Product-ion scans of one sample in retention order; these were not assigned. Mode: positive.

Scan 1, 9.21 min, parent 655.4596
[99.0793,47]; [115.0765,51]; [117.0906,100]; [137.1082,31]; [157.1224,35]; [166.1276,35]; [175.1316,37]; [653.0953,55]; [653.1722,29]; [653.4377,62]

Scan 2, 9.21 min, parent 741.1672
[108.0851,4]; [115.0712,4]; [117.0910,6]; [166.1279,4]; [175.1337,5]; [233.1763,5]; [737.4771,7]; [739.1769,6]; [739.5038,6]; [741.1674,100]

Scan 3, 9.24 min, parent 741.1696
[99.0808,4]; [115.0748,3]; [117.0904,7]; [137.1074,3]; [175.1332,5]; [233.1770,5]; [679.4517,3]; [737.4968,4]; [739.5240,5]; [741.1653,100]

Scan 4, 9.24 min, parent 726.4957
[99.0813,5]; [101.0963,8]; [108.0853,8]; [117.0893,6]; [157.1223,5]; [621.4155,5]; [677.4561,5]; [723.4935,6]; [724.4996,7]; [726.4882,100]

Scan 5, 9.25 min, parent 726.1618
[108.0864,7]; [115.0762,9]; [117.0895,11]; [137.1067,5]; [233.1792,7]; [677.4537,8]; [722.1539,5]; [722.4902,10]; [724.4851,6]; [726.1576,100]

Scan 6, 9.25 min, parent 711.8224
[99.0812,11]; [115.0761,12]; [117.0912,11]; [137.1075,10]; [175.1318,13]; [621.4168,8]; [707.8161,12]; [708.1381,11]; [710.1385,9]; [711.8154,100]

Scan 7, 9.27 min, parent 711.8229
[87.0430,8]; [101.0787,6]; [117.0904,15]; [137.1082,6]; [157.1267,4]; [175.1336,8]; [621.4194,4]; [708.1484,6]; [709.8305,5]; [711.8141,100]

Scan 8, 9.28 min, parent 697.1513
[108.0867,59]; [117.0911,89]; [157.1203,54]; [166.1246,54]; [175.1325,53]; [233.1784,87]; [677.4626,53]; [693.1373,41]; [693.4733,100]; [693.8064,91]

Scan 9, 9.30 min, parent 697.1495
[99.0801,64]; [108.0858,61]; [117.0904,52]; [137.1046,45]; [175.1353,38]; [195.1490,39]; [215.1461,35]; [233.1757,46]; [693.4720,100]; [693.7979,52]

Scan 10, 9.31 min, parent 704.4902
[81.0311,36]; [115.0776,36]; [117.0902,100]; [175.1340,58]; [233.1766,47]; [647.4280,30]; [648.1057,55]; [701.4649,36]; [701.8019,41]; [702.4745,34]

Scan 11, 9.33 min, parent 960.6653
[87.0448,1]; [117.0922,2]; [175.1371,2]; [233.1754,2]; [291.2169,2]; [793.5276,1]; [957.6937,1]; [958.1847,5]; [958.6892,4]; [960.6636,100]

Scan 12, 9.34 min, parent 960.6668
[117.0903,1]; [175.1326,2]; [197.1464,2]; [233.1757,3]; [291.2187,2]; [505.3358,1]; [957.6884,1]; [958.1969,4]; [958.6879,3]; [960.6635,100]

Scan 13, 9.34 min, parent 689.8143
[99.0816,74]; [101.0968,41]; [108.0870,73]; [117.0902,100]; [175.1337,71]; [186.1273,59]; [233.1759,73]; [686.7896,100]; [687.1227,99]; [687.4631,96]

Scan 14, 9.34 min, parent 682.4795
[87.0435,58]; [99.0800,76]; [115.0737,51]; [117.0919,100]; [137.1057,51]; [175.1329,77]; [233.1749,65]; [678.7928,68]; [679.1328,52]; [679.4573,56]

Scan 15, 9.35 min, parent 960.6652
[115.0745,1]; [117.0930,3]; [157.1230,1]; [175.1306,2]; [233.1752,1]; [291.2210,1]; [957.6793,2]; [958.1862,5]; [958.6864,5]; [960.6642,100]

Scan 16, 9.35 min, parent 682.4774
[108.0871,37]; [115.0738,44]; [117.0904,100]; [157.1208,37]; [175.1328,47]; [186.1239,34]; [233.1759,33]; [505.3375,44]; [678.7920,38]; [679.4620,34]

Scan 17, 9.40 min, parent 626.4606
[87.0453,30]; [99.0799,38]; [108.0860,63]; [117.0902,65]; [137.1061,35]; [157.1241,28]; [166.1271,24]; [175.1324,63]; [233.1749,31]; [623.0323,100]

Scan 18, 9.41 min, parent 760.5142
[101.0956,6]; [108.0882,4]; [117.0907,9]; [175.1347,6]; [291.2134,5]; [499.3432,4]; [711.4787,5]; [757.5156,5]; [758.5380,7]; [760.5123,100]

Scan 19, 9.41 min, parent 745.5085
[108.0897,8]; [117.0938,9]; [157.1234,8]; [233.1748,8]; [741.4976,18]; [741.8443,23]; [742.1668,11]; [742.5063,8]; [743.8425,10]; [745.5018,100]

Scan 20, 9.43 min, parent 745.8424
[117.0892,9]; [137.1033,6]; [157.1209,6]; [175.1325,13]; [233.1717,6]; [447.2993,6]; [697.4781,6]; [741.8320,14]; [742.1669,6]; [745.8373,100]

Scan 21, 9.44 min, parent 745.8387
[108.0862,4]; [115.0739,4]; [117.0905,7]; [175.1309,4]; [741.8245,4]; [742.1674,6]; [742.5298,4]; [743.5350,4]; [744.1862,4]; [745.8358,100]

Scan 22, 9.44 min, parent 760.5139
[99.0801,6]; [103.0757,3]; [115.0771,5]; [117.0925,7]; [244.1683,3]; [467.3086,3]; [757.5077,5]; [758.5391,6]; [758.8636,5]; [760.5132,100]

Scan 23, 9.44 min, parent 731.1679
[108.0864,8]; [117.0936,13]; [166.1273,9]; [175.1345,11]; [233.1732,9]; [727.1614,11]; [727.4909,19]; [727.8151,9]; [729.5082,16]; [731.1624,100]

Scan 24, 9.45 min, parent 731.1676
[108.0843,8]; [117.0910,13]; [157.1246,7]; [175.1326,8]; [186.1238,5]; [233.1756,7]; [727.1555,11]; [727.4855,12]; [729.5096,10]; [731.1625,100]

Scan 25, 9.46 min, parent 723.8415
[99.0811,40]; [117.0931,42]; [175.1327,37]; [186.1255,29]; [696.8042,26]; [720.8134,100]; [721.1508,87]; [721.4844,57]; [721.8139,32]; [722.1426,24]

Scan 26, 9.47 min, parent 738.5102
[101.0968,19]; [117.0915,18]; [682.1277,100]; [682.4616,88]; [682.7972,50]; [683.4698,15]; [735.4922,26]; [735.8190,16]; [736.1608,17]; [736.4827,17]

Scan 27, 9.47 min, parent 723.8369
[99.0811,30]; [117.0901,30]; [175.1356,52]; [267.1780,28]; [460.3020,28]; [667.4493,50]; [720.8195,73]; [721.1501,100]; [721.4835,66]; [721.8085,35]

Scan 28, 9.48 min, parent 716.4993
[81.0324,40]; [99.0800,41]; [108.0859,40]; [117.0917,56]; [157.1229,31]; [233.1755,32]; [712.4907,100]; [712.8206,60]; [713.1532,52]; [713.4882,28]

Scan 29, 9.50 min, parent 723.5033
[115.0768,72]; [117.0895,58]; [175.1346,62]; [667.4489,50]; [667.7822,59]; [668.1257,69]; [720.8061,80]; [721.1470,61]; [721.4844,100]; [721.8134,46]

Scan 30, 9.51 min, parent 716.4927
[99.0821,6]; [115.0764,5]; [117.0902,9]; [166.1294,5]; [175.1344,7]; [233.1757,9]; [712.4930,7]; [712.8151,6]; [714.4949,4]; [716.4875,100]

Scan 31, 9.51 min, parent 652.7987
[99.0797,40]; [108.0863,37]; [115.0743,32]; [117.0918,55]; [166.1289,34]; [175.1345,54]; [215.1479,32]; [648.7802,41]; [649.1098,100]; [649.4426,55]

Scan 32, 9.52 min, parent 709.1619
[99.0812,29]; [115.0740,25]; [117.0904,47]; [175.1323,64]; [467.3064,25]; [706.1393,64]; [706.4771,100]; [706.8079,67]; [707.1401,40]; [707.4680,28]

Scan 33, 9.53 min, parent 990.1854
[117.0915,3]; [175.1328,1]; [233.1736,3]; [735.4826,1]; [911.6168,2]; [987.2148,3]; [987.6939,4]; [988.2216,2]; [988.6758,28]; [990.1862,100]

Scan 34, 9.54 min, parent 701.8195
[108.0873,10]; [117.0920,29]; [233.1762,12]; [447.2837,10]; [648.4368,11]; [682.1336,20]; [682.4568,16]; [697.8192,14]; [698.1461,19]; [701.8108,100]

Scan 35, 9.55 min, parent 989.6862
[117.0938,3]; [157.1215,2]; [175.1213,2]; [621.4228,2]; [622.4172,2]; [760.1797,1]; [853.5785,2]; [987.2207,2]; [987.7043,2]; [989.6865,100]

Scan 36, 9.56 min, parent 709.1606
[115.0779,41]; [117.0922,57]; [175.1313,51]; [277.1776,41]; [447.2928,55]; [505.3340,41]; [706.1344,91]; [706.4703,100]; [706.8074,85]; [707.1510,66]

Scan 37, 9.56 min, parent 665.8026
[117.0904,95]; [175.1329,91]; [215.1498,95]; [233.1765,86]; [273.1896,82]; [389.2498,92]; [447.2911,100]; [662.7817,84]; [663.1157,86]; [663.4619,82]

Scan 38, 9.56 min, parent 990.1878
[387.2336,1]; [563.3718,1]; [737.5528,1]; [738.5016,1]; [911.6166,1]; [987.2013,2]; [987.7025,3]; [988.2028,2]; [988.6765,13]; [990.1874,100]

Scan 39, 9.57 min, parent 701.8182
[108.0879,8]; [115.0772,7]; [117.0913,13]; [137.1079,6]; [166.1277,5]; [175.1329,10]; [186.1227,6]; [389.2510,5]; [698.1440,7]; [701.8113,100]

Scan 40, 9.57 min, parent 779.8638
[175.1349,5]; [667.4368,6]; [667.7910,5]; [730.8193,8]; [775.5221,11]; [775.8605,24]; [776.1971,9]; [776.5446,7]; [777.8576,6]; [779.8588,100]

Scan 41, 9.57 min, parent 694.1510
[117.0915,40]; [137.1062,32]; [175.1326,37]; [247.8291,30]; [267.1753,31]; [667.7923,37]; [691.4637,72]; [691.7972,100]; [692.1271,79]; [692.4664,50]

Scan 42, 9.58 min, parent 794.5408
[108.0856,4]; [137.1083,4]; [224.1800,4]; [447.2902,4]; [740.8484,6]; [774.8531,5]; [790.5300,13]; [792.5449,14]; [793.0155,5]; [794.5358,100]

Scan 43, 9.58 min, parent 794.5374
[101.0969,4]; [117.0897,10]; [175.1322,6]; [735.4958,5]; [745.8248,4]; [790.5486,9]; [791.5472,6]; [792.5631,14]; [792.8934,7]; [794.5343,100]

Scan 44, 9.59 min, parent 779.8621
[115.0730,6]; [117.0912,5]; [730.8366,4]; [745.4913,4]; [775.5200,9]; [775.8557,8]; [776.1888,9]; [776.5518,6]; [777.5269,7]; [779.8604,100]

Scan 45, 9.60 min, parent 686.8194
[117.0920,19]; [175.1312,12]; [195.1498,10]; [447.2938,11]; [667.4517,13]; [667.7889,12]; [682.8028,23]; [683.1290,100]; [683.4634,51]; [684.1350,13]

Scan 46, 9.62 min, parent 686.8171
[99.0800,13]; [108.0860,12]; [117.0898,16]; [667.4587,18]; [667.7840,22]; [682.7990,46]; [683.1360,100]; [683.4665,55]; [683.8094,21]; [684.1369,19]

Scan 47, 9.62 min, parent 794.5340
[117.0940,7]; [157.1223,4]; [175.1295,4]; [667.4517,4]; [745.4940,4]; [791.5557,4]; [791.5978,4]; [792.5571,11]; [792.8914,10]; [794.5364,100]

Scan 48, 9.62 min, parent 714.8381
[99.0802,31]; [108.0869,22]; [117.0898,36]; [175.1310,34]; [679.4601,30]; [711.1400,59]; [711.4775,100]; [711.8231,71]; [712.1433,21]; [712.4766,46]

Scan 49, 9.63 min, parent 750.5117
[101.0973,7]; [117.0910,10]; [175.1327,8]; [679.4623,6]; [696.8132,6]; [746.5024,21]; [746.8430,19]; [747.1759,17]; [748.5227,9]; [750.5115,100]

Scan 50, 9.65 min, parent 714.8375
[99.0801,33]; [101.0978,23]; [117.0903,37]; [175.1325,39]; [233.1733,29]; [563.3683,27]; [711.1420,83]; [711.4793,100]; [711.8106,78]; [712.1490,53]

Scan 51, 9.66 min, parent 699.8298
[117.0904,62]; [166.1272,54]; [233.1767,62]; [621.4133,41]; [696.4927,42]; [696.8139,65]; [697.1332,59]; [697.4824,100]; [697.8058,53]; [697.9953,43]

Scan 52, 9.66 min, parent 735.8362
[117.0914,23]; [569.3868,15]; [682.1313,17]; [682.4686,22]; [716.4826,16]; [731.4933,18]; [731.8272,40]; [732.1678,66]; [732.5038,26]; [735.8326,100]

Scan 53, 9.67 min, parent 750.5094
[115.0746,3]; [117.0903,6]; [175.1320,5]; [746.5084,9]; [746.8397,7]; [747.1668,4]; [747.5101,6]; [748.5331,6]; [748.8611,4]; [750.5093,100]

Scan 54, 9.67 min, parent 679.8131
[115.0760,46]; [117.0916,100]; [157.1230,43]; [175.1324,39]; [247.8322,39]; [467.3093,68]; [676.7858,59]; [677.1154,53]; [677.4535,100]; [677.7892,42]

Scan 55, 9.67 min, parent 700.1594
[99.0804,88]; [117.0902,81]; [447.2916,54]; [505.3333,61]; [696.7066,59]; [696.8069,83]; [697.1342,77]; [697.4839,98]; [698.0010,100]; [700.1561,63]

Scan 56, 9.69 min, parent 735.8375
[99.0796,6]; [115.0784,6]; [117.0907,8]; [157.1205,7]; [175.1327,7]; [716.1590,7]; [731.8298,21]; [732.1624,20]; [732.4985,11]; [735.8342,100]

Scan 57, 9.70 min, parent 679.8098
[117.0911,50]; [175.1330,70]; [244.1661,33]; [247.8295,41]; [267.1758,48]; [409.2664,36]; [438.2877,36]; [676.7810,87]; [677.1204,88]; [677.4517,100]

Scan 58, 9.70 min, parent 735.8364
[117.0898,8]; [157.1235,4]; [175.1335,6]; [716.1593,4]; [731.8207,6]; [732.1619,13]; [732.5085,7]; [733.5164,4]; [734.1767,6]; [735.8344,100]

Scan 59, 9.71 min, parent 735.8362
[166.1268,6]; [175.1322,7]; [233.1708,6]; [716.4872,7]; [731.8276,10]; [732.1665,9]; [732.5048,12]; [733.5169,8]; [734.1929,4]; [735.8323,100]

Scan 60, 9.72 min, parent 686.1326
[108.0849,15]; [117.0905,14]; [166.1279,12]; [195.1488,11]; [215.1503,15]; [447.2927,13]; [563.3796,11]; [682.4580,18]; [682.7980,12]; [686.1292,100]
